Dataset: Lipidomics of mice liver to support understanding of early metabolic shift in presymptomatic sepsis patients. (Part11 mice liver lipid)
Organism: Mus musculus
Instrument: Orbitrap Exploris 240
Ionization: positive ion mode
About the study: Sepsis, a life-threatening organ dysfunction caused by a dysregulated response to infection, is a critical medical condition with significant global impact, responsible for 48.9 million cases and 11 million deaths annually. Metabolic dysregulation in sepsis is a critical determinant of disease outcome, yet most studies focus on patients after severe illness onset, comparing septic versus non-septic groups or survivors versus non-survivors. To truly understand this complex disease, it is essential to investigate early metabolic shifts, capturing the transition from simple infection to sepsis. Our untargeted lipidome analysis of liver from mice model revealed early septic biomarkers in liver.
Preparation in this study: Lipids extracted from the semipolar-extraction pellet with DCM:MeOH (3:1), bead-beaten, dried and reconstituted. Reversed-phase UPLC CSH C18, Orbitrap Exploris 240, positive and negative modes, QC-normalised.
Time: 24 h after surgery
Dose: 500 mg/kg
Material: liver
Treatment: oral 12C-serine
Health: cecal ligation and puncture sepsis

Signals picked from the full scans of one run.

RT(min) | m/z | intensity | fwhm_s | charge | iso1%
13.80 | 774.601 | 5.7e5 | 5 | 1 | 58
13.80 | 665.656 | 2.4e5 | 3 | 1 | 40
13.81 | 667.671 | 1.4e6 | 4 | 1 | 51
13.81 | 576.571 | 1.4e6 | 4 | 1 | 42
13.81 | 679.673 | 5.8e5 | 4 | 1 | 47
13.81 | 868.680 | 4.2e5 | 5 | 1 | 55
13.81 | 632.538 | 3.9e5 | 4 | 1 | 45
13.81 | 678.651 | 2.0e5 | 3 | - | -
13.81 | 790.654 | 1.3e5 | 3 | 1 | 57
13.81 | 846.717 | 1.2e5 | 3 | - | -
13.82 | 728.580 | 2.7e5 | 4 | 1 | 72
13.82 | 639.640 | 2.4e5 | 5 | 1 | 48
13.82 | 566.549 | 2.1e5 | 3 | - | -
13.82 | 653.657 | 2.1e5 | 4 | - | -
13.82 | 800.617 | 1.4e5 | 5 | - | -
13.82 | 682.180 | 1.2e5 | 11 | - | -
13.82 | 836.958 | 1.1e5 | 5 | - | -
13.82 | 914.347 | 1.1e5 | 3 | - | -
13.83 | 848.636 | 3.3e5 | 3 | - | -
13.83 | 733.539 | 2.2e5 | 5 | - | -
13.83 | 792.671 | 1.8e5 | 4 | - | -
13.83 | 749.511 | 1.5e5 | 3 | 1 | 55
13.83 | 788.575 | 1.4e5 | 5 | - | -
13.83 | 923.774 | 1.3e5 | 8 | - | -
13.83 | 725.537 | 1.2e5 | 6 | - | -
13.84 | 837.681 | 4.6e5 | 5 | 1 | 60
13.84 | 628.552 | 2.4e5 | 10 | - | -
13.84 | 766.656 | 2.1e5 | 4 | - | -
13.84 | 978.835 | 2.1e5 | 5 | 1 | 66
13.84 | 1006.864 | 2.1e5 | 5 | 1 | 55
13.84 | 341.305 | 2.1e5 | 4 | - | -
13.84 | 337.274 | 1.6e5 | 5 | - | -
13.84 | 628.381 | 1.4e5 | 14 | - | -
13.84 | 656.582 | 1.3e5 | 11 | - | -
13.84 | 864.525 | 1.3e5 | 8 | - | -
13.86 | 692.619 | 1.4e6 | 4 | 1 | 50
13.86 | 706.635 | 1.1e6 | 4 | 1 | 54
13.86 | 789.684 | 1.0e6 | 5 | 1 | 48
13.86 | 1290.073 | 4.9e5 | 3 | 1 | 74
13.86 | 720.650 | 3.5e5 | 4 | 1 | 45
13.86 | 950.802 | 3.3e5 | 5 | 1 | 69
13.86 | 955.759 | 2.8e5 | 4 | 1 | 48
13.86 | 647.562 | 2.1e5 | 3 | - | -
13.86 | 822.622 | 1.9e5 | 3 | - | -
13.86 | 782.571 | 1.6e5 | 10 | - | -
13.86 | 687.444 | 1.5e5 | 32 | - | -
13.86 | 985.721 | 1.1e5 | 14 | - | -
13.87 | 922.770 | 2.4e5 | 7 | - | -
13.87 | 629.553 | 2.3e5 | 5 | - | -
13.87 | 850.633 | 1.7e5 | 3 | - | -
13.87 | 1289.133 | 1.5e5 | 4 | - | -
13.87 | 993.815 | 1.4e5 | 10 | - | -
13.87 | 756.634 | 1.2e5 | 12 | - | -
13.88 | 927.729 | 1.8e5 | 5 | 1 | 67
13.88 | 350.892 | 1.7e5 | 82 | - | -
13.89 | 684.570 | 9.7e5 | 5 | 1 | 47
13.89 | 698.255 | 6.3e5 | 6 | 1 | 69
13.89 | 705.689 | 5.6e5 | 4 | 1 | 52
13.89 | 691.673 | 2.1e5 | 3 | - | -
13.89 | 704.666 | 2.0e5 | 3 | - | -
13.90 | 827.700 | 4.4e5 | 5 | 1 | 62
13.90 | 666.567 | 3.5e5 | 4 | 1 | 60
13.90 | 722.629 | 2.0e5 | 4 | - | -
13.90 | 636.556 | 1.9e5 | 3 | - | -
13.90 | 824.616 | 1.6e5 | 6 | 1 | 59
13.90 | 672.525 | 1.2e5 | 8 | - | -
13.91 | 658.554 | 3.0e5 | 4 | 1 | 47
13.91 | 671.521 | 1.3e5 | 3 | - | -
13.91 | 789.580 | 1.1e5 | 5 | - | -
13.93 | 823.666 | 1.3e6 | 5 | 1 | 50
13.93 | 1220.346 | 2.9e5 | 4 | 1 | 113
13.93 | 891.654 | 2.3e5 | 5 | 1 | 51
13.93 | 885.637 | 1.7e5 | 4 | - | -
13.94 | 685.436 | 9.5e5 | 28 | - | -
13.94 | 715.675 | 4.5e5 | 3 | 1 | 48
13.94 | 690.604 | 2.1e5 | 11 | 1 | 44
13.94 | 695.559 | 1.8e5 | 7 | 1 | 61
13.94 | 692.582 | 1.1e5 | 4 | - | -
13.95 | 269.226 | 1.3e6 | 4 | 1 | 21
13.95 | 833.709 | 1.4e5 | 5 | 1 | 60
13.96 | 564.644 | 9.3e5 | 4 | 1 | 44
13.96 | 522.443 | 4.8e5 | 5 | 1 | 37
13.96 | 605.511 | 1.7e5 | 4 | - | -
13.96 | 828.650 | 1.7e5 | 3 | 1 | 62
13.96 | 833.606 | 1.5e5 | 4 | - | -
13.96 | 884.712 | 1.2e5 | 3 | - | -
13.98 | 834.609 | 1.4e5 | 5 | - | -
13.99 | 669.543 | 7.2e5 | 4 | 1 | 49
13.99 | 664.588 | 5.9e5 | 4 | 1 | 47
14.01 | 631.527 | 4.1e5 | 4 | 1 | 34
14.01 | 626.572 | 2.4e5 | 4 | 1 | 39
14.01 | 704.583 | 1.8e5 | 4 | 1 | 62
14.02 | 622.614 | 1.4e6 | 4 | 1 | 47
14.02 | 644.596 | 8.3e5 | 3 | 1 | 43
14.02 | 1140.734 | 3.4e5 | 4 | 1 | 67
14.02 | 695.702 | 3.3e5 | 3 | 1 | 45
14.02 | 1067.644 | 1.8e5 | 3 | 1 | 71
14.02 | 647.502 | 1.5e5 | 5 | - | -
14.02 | 660.570 | 1.4e5 | 3 | 1 | 40
14.02 | 681.541 | 1.3e5 | 3 | - | -
14.03 | 596.598 | 5.0e5 | 4 | 1 | 42
14.03 | 618.580 | 2.7e5 | 4 | 1 | 47
14.03 | 669.688 | 1.1e5 | 4 | - | -
14.04 | 666.687 | 5.5e5 | 5 | 1 | 45
14.04 | 593.598 | 5.1e5 | 5 | 1 | 38
14.04 | 615.580 | 1.7e5 | 5 | - | -
14.05 | 657.544 | 3.0e5 | 5 | 1 | 46
14.05 | 652.588 | 2.6e5 | 5 | 1 | 45
14.05 | 673.518 | 1.5e5 | 4 | - | -
14.06 | 587.423 | 2.3e5 | 5 | 1 | 40
14.07 | 548.459 | 6.1e5 | 5 | 1 | 44
14.07 | 716.620 | 1.2e5 | 5 | - | -
14.09 | 654.567 | 5.1e5 | 5 | 1 | 47
14.09 | 696.614 | 1.6e5 | 3 | - | -
14.10 | 707.703 | 8.5e5 | 4 | 1 | 49
14.10 | 659.522 | 3.1e5 | 3 | 1 | 36
14.10 | 672.568 | 3.0e5 | 5 | 1 | 49
14.10 | 710.629 | 2.2e5 | 3 | 1 | 44
14.10 | 675.495 | 1.7e5 | 3 | - | -
14.10 | 721.719 | 1.6e5 | 4 | 1 | 58
14.10 | 666.641 | 1.6e5 | 6 | - | -
14.10 | 693.688 | 1.5e5 | 3 | - | -
14.11 | 648.629 | 6.5e5 | 4 | 1 | 51
14.11 | 616.604 | 5.7e5 | 4 | 1 | 44
14.11 | 670.611 | 3.4e5 | 4 | 1 | 52
14.11 | 688.621 | 1.3e5 | 5 | - | -
14.12 | 608.598 | 9.0e5 | 4 | 1 | 41
14.12 | 630.580 | 8.7e5 | 4 | 1 | 41
14.12 | 681.687 | 3.2e5 | 4 | 1 | 48
14.12 | 590.587 | 2.8e5 | 4 | 1 | 43
14.12 | 646.554 | 1.2e5 | 3 | - | -
14.13 | 569.433 | 3.3e5 | 20 | - | -
14.14 | 680.583 | 1.2e6 | 4 | 1 | 42
14.14 | 685.538 | 6.5e5 | 4 | 1 | 49
14.14 | 820.663 | 3.6e5 | 4 | 1 | 48
14.14 | 798.681 | 3.1e5 | 4 | 1 | 58
14.14 | 722.631 | 2.6e5 | 4 | 1 | 55
14.14 | 690.603 | 1.7e5 | 3 | 1 | 37
14.14 | 803.700 | 1.4e5 | 5 | 1 | 58
14.15 | 736.642 | 5.5e5 | 5 | 1 | 51
14.15 | 701.511 | 4.9e5 | 4 | 1 | 50
14.15 | 701.409 | 4.5e5 | 26 | 1 | 47
14.15 | 708.613 | 3.4e5 | 4 | 1 | 46
14.16 | 686.440 | 4.6e5 | 28 | - | -
14.16 | 888.304 | 1.7e5 | 4 | - | -
14.16 | 889.304 | 1.5e5 | 3 | 1 | 73
14.17 | 841.715 | 1.4e5 | 4 | 1 | 47
14.18 | 706.598 | 4.3e5 | 5 | 1 | 51
14.18 | 762.659 | 1.9e5 | 7 | - | -
14.18 | 844.678 | 1.8e5 | 8 | 1 | 49
14.20 | 656.594 | 5.5e5 | 4 | - | -
14.20 | 1140.733 | 4.2e5 | 4 | 1 | 77
14.20 | 1067.644 | 2.9e5 | 4 | 1 | 74
14.20 | 745.595 | 2.8e5 | 4 | 1 | 30
14.20 | 749.548 | 2.8e5 | 5 | - | -
14.20 | 711.555 | 2.3e5 | 4 | 1 | 71
14.20 | 765.521 | 2.2e5 | 3 | 1 | 58
14.20 | 727.527 | 1.7e5 | 5 | - | -
14.20 | 748.543 | 1.6e5 | 7 | - | -
14.20 | 728.533 | 1.4e5 | 6 | - | -
14.20 | 734.628 | 1.4e5 | 5 | - | -
14.21 | 1296.363 | 3.3e5 | 5 | 1 | 75
14.21 | 1294.363 | 2.3e5 | 5 | 1 | 103
14.21 | 922.658 | 1.6e5 | 5 | - | -
14.21 | 853.655 | 1.4e5 | 5 | - | -
14.22 | 905.669 | 4.7e5 | 5 | 1 | 59
14.22 | 899.652 | 2.7e5 | 3 | 1 | 50
14.22 | 895.641 | 2.4e5 | 6 | 1 | 40
14.22 | 973.656 | 1.6e5 | 5 | 1 | 83
14.22 | 427.327 | 1.6e5 | 4 | - | -
14.22 | 772.567 | 1.6e5 | 5 | - | -
14.22 | 967.640 | 1.6e5 | 5 | - | -
14.22 | 1041.640 | 1.4e5 | 7 | - | -
14.22 | 732.613 | 1.4e5 | 5 | - | -
14.24 | 313.274 | 3.0e5 | 4 | - | -
14.24 | 950.802 | 2.6e5 | 12 | 1 | 64
14.24 | 269.226 | 2.5e5 | 5 | - | -
14.24 | 590.551 | 1.5e5 | 60 | - | -
14.24 | 611.629 | 1.3e5 | 26 | - | -
14.24 | 740.640 | 1.2e5 | 21 | - | -
14.24 | 662.833 | 1.2e5 | 13 | - | -
14.24 | 796.703 | 1.2e5 | 5 | - | -
14.24 | 790.586 | 1.2e5 | 7 | - | -
14.25 | 687.514 | 9.3e5 | 3 | 1 | 47
14.25 | 670.635 | 6.9e5 | 4 | 1 | 48
14.25 | 597.545 | 4.4e5 | 4 | 1 | 42
14.25 | 1232.039 | 4.3e5 | 4 | 1 | 75
14.25 | 755.501 | 2.8e5 | 3 | 1 | 41
14.25 | 677.486 | 2.6e5 | 5 | 1 | 58
14.25 | 704.508 | 2.3e5 | 5 | - | -
14.25 | 931.699 | 1.8e5 | 6 | 1 | 49
14.25 | 716.524 | 1.5e5 | 7 | - | -
14.25 | 978.832 | 1.5e5 | 7 | 1 | 70
14.25 | 761.464 | 1.2e5 | 12 | - | -
14.26 | 681.498 | 4.3e5 | 3 | 1 | 34
14.26 | 750.407 | 3.5e5 | 4 | 1 | 44
14.26 | 341.305 | 3.5e5 | 5 | 1 | 22
14.26 | 749.485 | 2.6e5 | 4 | 1 | 65
14.26 | 710.394 | 2.1e5 | 6 | - | -
14.26 | 817.472 | 2.1e5 | 3 | - | -
14.26 | 926.745 | 1.4e5 | 5 | - | -
14.26 | 759.901 | 1.3e5 | 19 | - | -
14.26 | 978.763 | 1.1e5 | 20 | - | -
14.27 | 1242.080 | 5.0e5 | 3 | 1 | 73
14.27 | 696.650 | 1.7e5 | 10 | - | -
14.27 | 811.603 | 1.2e5 | 12 | - | -
14.28 | 640.588 | 1.2e6 | 5 | 1 | 46
14.28 | 1268.096 | 2.5e5 | 3 | - | -
14.28 | 682.635 | 2.3e5 | 5 | 1 | 45
14.28 | 894.696 | 2.0e5 | 4 | 1 | 52
14.28 | 955.759 | 1.5e5 | 15 | 1 | 63
14.28 | 605.550 | 1.4e5 | 5 | - | -
14.29 | 661.518 | 6.8e5 | 5 | 1 | 45
14.29 | 721.597 | 4.9e5 | 5 | 1 | 51
14.29 | 716.641 | 1.8e5 | 5 | 1 | 58
14.29 | 1006.864 | 1.3e5 | 13 | 1 | 63
14.30 | 687.534 | 8.1e5 | 3 | 1 | 44
14.30 | 708.650 | 2.7e5 | 3 | 1 | 34
14.30 | 694.634 | 2.6e5 | 4 | 1 | 49
14.30 | 631.567 | 1.2e5 | 4 | - | -
14.32 | 785.620 | 3.0e5 | 3 | - | -
14.33 | 786.640 | 1.2e6 | 4 | 1 | 52
14.33 | 727.566 | 9.3e5 | 4 | 1 | 66
14.33 | 898.168 | 1.2e5 | 12 | - | -
14.34 | 774.357 | 6.5e5 | 4 | 1 | 37
14.34 | 758.383 | 2.3e5 | 3 | - | -
14.34 | 771.608 | 1.4e5 | 3 | - | -
14.35 | 1397.171 | 2.1e5 | 3 | - | -
14.35 | 745.549 | 1.6e5 | 14 | 1 | 53
14.35 | 639.660 | 1.6e5 | 39 | - | -
14.36 | 693.688 | 7.8e5 | 4 | 1 | 51
14.36 | 870.695 | 3.8e5 | 5 | 1 | 66
14.36 | 902.744 | 3.1e5 | 7 | 1 | 62
14.36 | 694.597 | 1.7e5 | 5 | - | -
14.36 | 959.811 | 1.7e5 | 5 | - | -
14.36 | 739.887 | 1.4e5 | 6 | - | -
14.36 | 868.555 | 1.2e5 | 3 | - | -
14.36 | 666.002 | 1.2e5 | 7 | - | -
14.37 | 202.078 | 1.3e6 | 5 | 1 | 13
14.37 | 749.749 | 3.7e5 | 4 | 1 | 55
14.37 | 738.595 | 3.7e5 | 4 | 1 | 42
14.37 | 732.581 | 3.6e5 | 3 | 1 | 37
14.37 | 735.734 | 3.6e5 | 4 | 1 | 60
14.37 | 203.086 | 2.8e5 | 5 | - | -
14.37 | 773.275 | 2.6e5 | 4 | 1 | 78
14.37 | 1296.252 | 2.4e5 | 3 | 1 | 99
14.37 | 712.644 | 2.0e5 | 6 | - | -
14.37 | 753.061 | 1.7e5 | 7 | 2 | 109
14.37 | 800.571 | 1.7e5 | 4 | - | -
14.37 | 924.676 | 1.6e5 | 3 | - | -
14.37 | 784.666 | 1.4e5 | 7 | - | -
14.37 | 372.244 | 1.2e5 | 20 | - | -
14.38 | 1292.218 | 9.5e5 | 3 | 1 | 94
14.38 | 706.682 | 7.9e5 | 4 | - | -
14.38 | 812.697 | 6.5e5 | 4 | 1 | 60
14.38 | 829.716 | 4.5e5 | 9 | 1 | 55
14.38 | 692.619 | 3.8e5 | 5 | 1 | 57
14.38 | 638.656 | 3.7e5 | 47 | - | -
14.38 | 907.701 | 2.8e5 | 6 | 1 | 62
14.38 | 772.275 | 2.7e5 | 5 | - | -
14.38 | 692.663 | 2.3e5 | 3 | - | -
14.38 | 923.673 | 1.7e5 | 7 | - | -
14.38 | 958.807 | 1.5e5 | 7 | - | -
14.38 | 930.773 | 1.5e5 | 11 | - | -
14.38 | 661.538 | 1.4e5 | 17 | - | -
14.38 | 499.314 | 1.3e5 | 11 | - | -
14.38 | 718.533 | 1.3e5 | 5 | - | -
14.38 | 788.578 | 1.2e5 | 7 | - | -
14.38 | 750.661 | 1.2e5 | 4 | - | -
14.39 | 660.569 | 1.0e6 | 5 | 1 | 52
14.39 | 834.679 | 6.7e5 | 3 | 1 | 63
14.39 | 681.689 | 6.6e5 | 4 | 1 | 38
14.39 | 697.574 | 3.5e5 | 5 | 1 | 48
14.39 | 656.583 | 3.0e5 | 17 | 1 | 54
14.39 | 680.667 | 2.5e5 | 3 | - | -
14.39 | 572.437 | 1.7e5 | 132 | - | -
14.39 | 713.549 | 1.6e5 | 5 | - | -
14.39 | 667.670 | 1.6e5 | 3 | - | -
14.39 | 778.916 | 1.4e5 | 7 | - | -
14.39 | 807.588 | 1.4e5 | 5 | - | -
14.39 | 780.569 | 1.4e5 | 4 | - | -
14.39 | 840.126 | 1.2e5 | 13 | - | -
14.39 | 811.599 | 1.2e5 | 5 | - | -
14.40 | 818.718 | 1.2e5 | 5 | - | -
14.41 | 687.534 | 1.6e5 | 3 | - | -
14.43 | 933.717 | 2.9e5 | 7 | 1 | 60
14.43 | 949.689 | 2.2e5 | 8 | 1 | 52
14.43 | 712.580 | 1.7e5 | 7 | - | -
14.45 | 928.761 | 3.4e5 | 7 | 1 | 63
14.45 | 1369.384 | 2.0e5 | 5 | 1 | 112
14.45 | 984.823 | 1.6e5 | 7 | 1 | 56
14.45 | 1368.382 | 1.5e5 | 5 | - | -
14.48 | 569.434 | 3.6e5 | 16 | 1 | 26
14.52 | 592.676 | 1.4e6 | 4 | 1 | 42
14.55 | 906.260 | 3.6e5 | 4 | 1 | 90
14.55 | 563.422 | 3.5e5 | 5 | 1 | 37
14.55 | 688.600 | 1.7e5 | 4 | 1 | 46
14.55 | 547.449 | 1.3e5 | 4 | 1 | 44
14.56 | 723.734 | 7.6e5 | 4 | 1 | 50
14.57 | 213.164 | 7.2e5 | 4 | 1 | 13
14.57 | 288.922 | 7.0e5 | 149 | - | -
14.57 | 201.164 | 4.4e5 | 4 | - | -
14.57 | 682.598 | 3.6e5 | 5 | 1 | 49
14.57 | 1071.907 | 2.8e5 | 4 | 1 | 94
14.57 | 738.660 | 2.4e5 | 5 | 1 | 47
14.57 | 227.180 | 2.1e5 | 4 | - | -
14.58 | 624.629 | 6.5e5 | 4 | 1 | 50
14.58 | 646.611 | 4.9e5 | 4 | 1 | 50
14.58 | 687.554 | 1.8e5 | 4 | 1 | 46
14.58 | 697.718 | 1.8e5 | 4 | 1 | 49
14.59 | 708.614 | 4.7e5 | 4 | 1 | 55
14.59 | 764.676 | 3.0e5 | 4 | 1 | 52
14.59 | 713.570 | 2.7e5 | 4 | 1 | 53
14.59 | 268.219 | 1.4e5 | 7 | - | -
14.59 | 736.639 | 1.4e5 | 3 | - | -
14.60 | 734.629 | 2.0e5 | 6 | 1 | 52
14.61 | 550.475 | 2.5e5 | 4 | 1 | 42
14.61 | 684.627 | 2.3e5 | 3 | 1 | 46
14.61 | 790.691 | 1.4e5 | 5 | 1 | 48
14.61 | 735.734 | 1.2e5 | 3 | 1 | 58
14.62 | 662.645 | 2.2e5 | 4 | 1 | 60
14.64 | 674.585 | 3.1e5 | 3 | 1 | 43
14.66 | 709.719 | 7.9e5 | 4 | 1 | 51
14.66 | 618.619 | 5.9e5 | 4 | 1 | 39
14.66 | 760.645 | 1.6e5 | 5 | 1 | 59
14.66 | 695.704 | 1.3e5 | 4 | 1 | 48
14.67 | 878.744 | 1.5e5 | 6 | 1 | 66
14.67 | 883.700 | 1.3e5 | 6 | 1 | 52
14.68 | 1442.402 | 1.1e5 | 5 | 1 | 143
14.74 | 904.760 | 4.6e5 | 8 | 1 | 75
14.74 | 909.716 | 4.3e5 | 7 | 1 | 62
14.74 | 925.689 | 2.3e5 | 8 | 1 | 78
14.74 | 946.805 | 1.2e5 | 7 | 1 | 75
14.75 | 930.775 | 5.0e5 | 7 | 1 | 64
14.75 | 935.731 | 4.2e5 | 6 | 1 | 62
14.75 | 960.822 | 2.6e5 | 6 | 1 | 60
14.75 | 951.705 | 2.5e5 | 7 | 1 | 70
14.75 | 972.823 | 1.6e5 | 3 | 1 | 50
14.75 | 668.620 | 1.4e5 | 7 | - | -
14.77 | 1272.128 | 1.2e6 | 3 | 1 | 85
14.77 | 607.566 | 8.6e5 | 4 | 1 | 50
14.77 | 684.650 | 7.6e5 | 3 | 1 | 43
14.77 | 670.635 | 6.2e5 | 4 | 1 | 54
14.77 | 715.545 | 3.9e5 | 3 | 1 | 44
14.77 | 698.666 | 3.8e5 | 4 | 1 | 46
14.77 | 341.305 | 3.2e5 | 3 | - | -
14.77 | 986.838 | 2.3e5 | 5 | 1 | 61
14.77 | 625.576 | 2.0e5 | 4 | 1 | 50
14.77 | 705.518 | 1.7e5 | 5 | 1 | 59
14.77 | 846.293 | 1.5e5 | 5 | 1 | 79
14.77 | 958.807 | 1.4e5 | 6 | - | -
14.77 | 783.533 | 1.2e5 | 3 | - | -
14.77 | 710.526 | 1.2e5 | 3 | - | -
14.78 | 694.635 | 1.5e5 | 3 | 1 | 45
14.82 | 786.660 | 2.0e5 | 9 | 1 | 60
14.82 | 638.649 | 1.3e5 | 5 | 1 | 48
14.82 | 791.620 | 1.1e5 | 7 | - | -
14.83 | 908.790 | 1.9e5 | 19 | 1 | 73
14.83 | 913.746 | 1.5e5 | 16 | 1 | 47
14.83 | 832.702 | 1.3e5 | 4 | 1 | 65
14.83 | 807.589 | 1.2e5 | 13 | - | -
14.84 | 802.389 | 4.4e5 | 4 | 1 | 35
14.84 | 786.414 | 1.2e5 | 3 | - | -
14.85 | 269.226 | 2.5e5 | 5 | 1 | 21
14.88 | 740.676 | 1.4e5 | 10 | 1 | 54
14.88 | 808.593 | 1.2e5 | 12 | - | -
14.89 | 632.634 | 1.4e6 | 5 | 1 | 45
14.89 | 688.601 | 7.3e5 | 4 | 1 | 40
14.89 | 709.720 | 3.1e5 | 3 | 1 | 51
14.89 | 980.278 | 1.8e5 | 5 | 1 | 90
14.89 | 738.616 | 1.5e5 | 3 | 1 | 67
14.89 | 803.589 | 1.5e5 | 5 | - | -
14.89 | 720.539 | 1.1e5 | 16 | - | -
14.90 | 684.614 | 2.8e5 | 13 | 1 | 47
14.90 | 689.569 | 1.6e5 | 5 | - | -
14.90 | 708.697 | 1.5e5 | 3 | - | -
14.90 | 695.703 | 1.3e5 | 4 | - | -
14.90 | 834.609 | 1.1e5 | 6 | 1 | 65
14.91 | 812.675 | 3.0e5 | 4 | 1 | 62
14.91 | 774.566 | 1.8e5 | 7 | - | -
14.92 | 1420.166 | 1.7e5 | 3 | 1 | 91
14.92 | 760.644 | 1.3e5 | 9 | 1 | 56
14.92 | 682.179 | 1.3e5 | 7 | 3 | 69
14.93 | 732.617 | 8.9e5 | 6 | 1 | 45
14.93 | 800.716 | 5.1e5 | 5 | 1 | 65
14.93 | 753.545 | 4.1e5 | 8 | 1 | 44
14.93 | 786.701 | 3.6e5 | 22 | 1 | 69
14.93 | 746.659 | 3.0e5 | 9 | - | -
14.93 | 868.738 | 1.2e5 | 8 | - | -
14.93 | 730.536 | 1.2e5 | 9 | - | -
14.94 | 224.956 | 1.4e5 | 128 | - | -
14.95 | 356.909 | 1.4e5 | 60 | - | -
14.95 | 585.444 | 1.3e5 | 5 | - | -
14.95 | 868.648 | 1.3e5 | 9 | - | -
14.96 | 812.654 | 8.4e5 | 4 | 1 | 55
14.96 | 833.582 | 5.0e5 | 3 | 1 | 60
14.96 | 816.602 | 1.3e5 | 5 | - | -
14.99 | 838.692 | 3.9e5 | 13 | 1 | 51
14.99 | 843.648 | 2.5e5 | 6 | 1 | 64
14.99 | 859.622 | 2.4e5 | 13 | 1 | 57
